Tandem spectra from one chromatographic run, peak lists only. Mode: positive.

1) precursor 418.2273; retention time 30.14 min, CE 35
239.0669 [999]; 400.8820 [99]

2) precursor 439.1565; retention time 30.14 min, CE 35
277.1965 [999]; 421.2497 [402]; 353.1973 [178]; 309.2790 [146]; 415.1233 [139]; 392.9628 [130]; 276.2365 [129]; 378.3530 [119]; 399.8044 [115]; 213.1474 [96]; 429.5247 [89]; 320.0739 [77]; 293.1616 [73]; 310.0739 [71]; 219.1520 [63]; 245.0017 [62]; 319.1594 [62]; 291.1802 [58]; 421.9041 [55]; 307.2971 [53]; 385.1289 [48]; 389.7281 [46]

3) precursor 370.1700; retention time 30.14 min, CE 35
334.8997 [999]; 352.8705 [858]; 352.2013 [537]; 299.0276 [404]; 191.1173 [165]; 317.2627 [124]; 280.1682 [122]; 351.2333 [100]; 206.0645 [87]; 207.8894 [70]; 173.1102 [67]; 360.9359 [64]; 136.0677 [62]; 154.9916 [46]; 225.1496 [43]

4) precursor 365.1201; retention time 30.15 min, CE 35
347.1303 [999]; 202.0951 [307]; 189.1576 [281]; 319.0320 [229]; 202.9077 [217]; 346.3377 [161]; 275.1263 [160]; 323.3978 [100]; 268.1798 [84]; 183.0400 [77]; 329.7014 [72]; 190.9675 [64]; 262.2207 [58]; 263.1677 [57]; 273.2067 [50]; 311.1752 [48]; 282.7716 [47]; 247.2482 [43]; 138.0289 [42]; 321.1089 [41]

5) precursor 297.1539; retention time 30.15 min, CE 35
279.0145 [999]; 216.1885 [110]; 281.2252 [95]; 251.2618 [86]; 182.9585 [77]; 125.1090 [76]; 152.8748 [60]; 180.9709 [59]; 238.7915 [55]; 261.0854 [47]; 282.0469 [43]; 256.0405 [41]

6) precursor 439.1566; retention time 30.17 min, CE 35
277.1648 [999]; 421.5193 [336]; 392.9312 [215]; 395.4064 [149]; 374.3090 [145]; 403.0604 [81]; 385.9864 [63]; 167.0859 [62]; 292.3551 [59]; 310.0223 [59]; 353.0783 [59]; 379.3549 [55]; 265.1485 [54]; 382.2249 [48]; 268.0724 [44]; 320.9974 [44]; 363.2123 [44]

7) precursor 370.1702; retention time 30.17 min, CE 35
334.8635 [999]; 352.9600 [519]; 352.1977 [424]; 298.8514 [206]; 317.0241 [160]; 361.0082 [156]; 190.2261 [94]; 289.0594 [85]; 191.0688 [83]; 208.0748 [83]; 324.2759 [65]; 192.1684 [52]; 328.1671 [50]

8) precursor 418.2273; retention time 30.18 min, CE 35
240.1147 [999]; 239.1175 [860]; 402.0267 [234]; 401.1776 [65]

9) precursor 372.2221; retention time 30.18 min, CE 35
165.0332 [999]

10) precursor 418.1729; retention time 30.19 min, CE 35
239.0876 [999]; 400.8968 [93]

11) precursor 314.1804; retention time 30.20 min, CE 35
296.3545 [999]; 297.0181 [332]; 268.1050 [153]; 134.9113 [126]; 270.1774 [124]; 305.2524 [97]; 266.0406 [88]; 213.2030 [66]; 214.1430 [63]; 233.0226 [57]; 273.0835 [56]; 177.0065 [45]

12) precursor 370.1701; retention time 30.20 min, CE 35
335.0571 [999]; 352.2602 [833]; 299.0552 [464]; 334.2722 [339]; 353.0905 [270]; 206.1685 [264]; 136.1065 [164]; 146.0634 [118]; 165.9551 [117]; 342.3333 [113]; 222.2287 [89]; 316.9097 [81]; 321.9789 [79]; 355.0626 [78]; 328.0914 [77]; 326.1504 [76]; 292.0706 [65]; 356.8527 [64]; 323.8725 [61]; 191.1581 [58]; 215.1578 [58]; 209.9395 [55]

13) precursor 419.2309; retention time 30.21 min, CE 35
240.1686 [999]; 239.0660 [710]; 401.7640 [217]

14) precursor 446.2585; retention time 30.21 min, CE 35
239.0569 [999]

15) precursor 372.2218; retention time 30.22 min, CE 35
165.0453 [999]

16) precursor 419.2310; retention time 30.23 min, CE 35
240.1476 [999]; 239.0880 [658]; 402.0079 [169]; 401.2426 [60]

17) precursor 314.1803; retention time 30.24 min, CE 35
193.1936 [999]; 297.1947 [901]; 304.7852 [847]; 268.1796 [824]; 278.1826 [777]; 131.9937 [676]; 135.0824 [671]; 183.0436 [535]; 206.2571 [527]; 253.0554 [525]; 269.2028 [421]; 285.1492 [387]; 271.8444 [307]; 166.9837 [303]; 154.0359 [302]; 282.1336 [267]; 186.2160 [257]; 242.9742 [252]; 180.8465 [218]; 252.1187 [201]; 136.0396 [201]; 230.1599 [184]

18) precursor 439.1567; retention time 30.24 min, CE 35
278.0356 [999]; 404.1431 [441]; 277.2627 [398]; 422.0341 [238]; 301.2136 [209]; 260.9425 [187]; 308.1029 [168]; 394.1613 [164]; 347.2555 [159]; 409.9151 [121]; 293.1494 [109]; 319.2408 [103]; 359.0074 [103]; 320.1715 [98]; 396.2310 [86]; 430.6837 [85]; 423.0016 [74]; 344.2193 [66]; 367.2760 [63]; 200.0052 [59]; 213.2209 [59]; 382.8076 [55]

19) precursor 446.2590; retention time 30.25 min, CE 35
239.0953 [999]

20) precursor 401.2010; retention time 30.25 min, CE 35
355.0902 [999]; 383.0231 [976]; 239.1766 [759]; 385.9045 [621]; 357.2172 [522]; 317.7224 [478]; 343.2072 [379]; 337.1116 [343]; 299.1584 [295]; 280.9749 [294]; 245.3055 [293]; 310.1961 [270]; 360.0334 [270]; 269.1667 [258]; 297.0858 [258]; 221.0146 [257]; 359.3528 [235]; 272.2501 [223]; 236.2128 [207]; 393.2631 [197]; 365.4251 [196]; 323.9709 [171]

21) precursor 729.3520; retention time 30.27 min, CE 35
419.1571 [999]; 567.3167 [924]; 365.2109 [743]; 346.9822 [631]; 710.9733 [486]; 608.4194 [384]; 364.0759 [299]; 464.1345 [294]; 549.5778 [272]; 587.2835 [262]; 408.0673 [234]; 704.9205 [230]; 593.0613 [195]; 496.9706 [179]; 539.3837 [178]; 331.1155 [177]; 600.0949 [167]; 383.1790 [162]; 583.5723 [146]; 409.0043 [144]; 356.6522 [140]; 456.9415 [139]

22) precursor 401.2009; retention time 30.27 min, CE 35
383.2118 [999]; 239.0362 [545]; 384.7436 [496]; 344.1201 [419]; 355.1481 [363]; 265.2553 [305]; 393.1293 [297]; 373.9583 [290]; 281.1321 [164]; 290.0412 [151]; 220.9220 [117]; 354.3344 [112]; 184.0645 [88]; 373.1938 [85]; 310.0001 [85]; 210.8037 [78]; 386.1125 [72]

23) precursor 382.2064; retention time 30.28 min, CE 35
365.3707 [999]; 338.9518 [699]; 347.7335 [691]; 281.0855 [668]; 233.9985 [590]; 221.1707 [586]; 364.3784 [555]; 249.0898 [503]; 282.8710 [498]; 183.0809 [443]; 233.0436 [426]; 280.1907 [264]; 322.1510 [235]; 356.4299 [234]; 366.1972 [233]; 329.8928 [212]; 122.0420 [161]; 218.9430 [151]; 341.8860 [151]; 137.1187 [141]; 290.9789 [141]; 168.0778 [131]

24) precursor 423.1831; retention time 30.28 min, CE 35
261.1253 [999]

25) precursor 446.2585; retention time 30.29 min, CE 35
239.0725 [999]

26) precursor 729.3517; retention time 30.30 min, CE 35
419.0798 [999]; 365.0705 [929]; 549.0031 [604]; 566.6964 [522]; 596.6053 [481]; 464.3400 [350]; 347.0340 [317]; 673.0183 [314]; 591.2723 [298]; 581.3450 [248]; 363.9998 [232]; 419.8476 [225]; 711.0930 [221]; 329.3848 [188]; 567.3210 [179]; 675.1141 [179]; 395.8734 [178]; 214.8747 [173]; 242.8561 [139]; 331.9846 [104]; 358.9534 [104]; 667.3888 [104]

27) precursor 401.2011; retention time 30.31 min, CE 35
383.3994 [999]; 341.3450 [674]; 280.9901 [604]; 384.9912 [582]; 288.2025 [547]; 249.3028 [531]; 251.0108 [495]; 355.3533 [489]; 335.7487 [484]; 173.0990 [477]; 239.1200 [458]; 297.7449 [427]; 334.8748 [419]; 291.9836 [405]; 269.0958 [348]; 282.2436 [347]; 221.2042 [334]; 191.0295 [329]; 339.0367 [328]; 326.8275 [312]; 342.9832 [312]; 340.6830 [310]

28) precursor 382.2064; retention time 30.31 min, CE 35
365.1808 [999]; 220.9353 [643]; 323.2477 [518]; 347.0416 [370]; 293.3259 [276]; 345.3022 [267]; 292.3071 [210]; 305.2501 [194]; 231.2129 [177]; 348.0871 [162]; 307.0960 [155]; 355.2835 [153]; 167.0905 [139]; 311.0425 [137]; 270.0529 [132]; 226.9227 [129]; 309.7205 [129]; 287.2517 [113]; 284.8525 [97]; 280.0545 [91]; 367.1082 [88]; 233.9179 [80]

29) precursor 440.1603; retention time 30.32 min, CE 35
277.9401 [999]; 422.1976 [798]; 277.1600 [754]; 393.8014 [317]; 260.0247 [243]; 330.1588 [233]; 396.1947 [161]; 320.2354 [154]; 217.9410 [117]; 293.2780 [113]; 418.4662 [107]; 261.0540 [104]; 168.0924 [101]; 336.9758 [91]; 416.5029 [88]; 303.8461 [81]; 286.3145 [76]; 308.0303 [68]; 404.3741 [55]; 410.4890 [52]; 237.0659 [46]

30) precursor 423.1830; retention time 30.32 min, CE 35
261.1599 [999]

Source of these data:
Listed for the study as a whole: Petroselinum crispum, blank sample
Instrument: LTQ-FT (Thermo Fisher Scientific)
Run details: organism: Petroselinum crispum; treatment: greenhouse grown; tissue: shoot; cultivar: Paramount
Data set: LC-MS analysis of parsley
Repository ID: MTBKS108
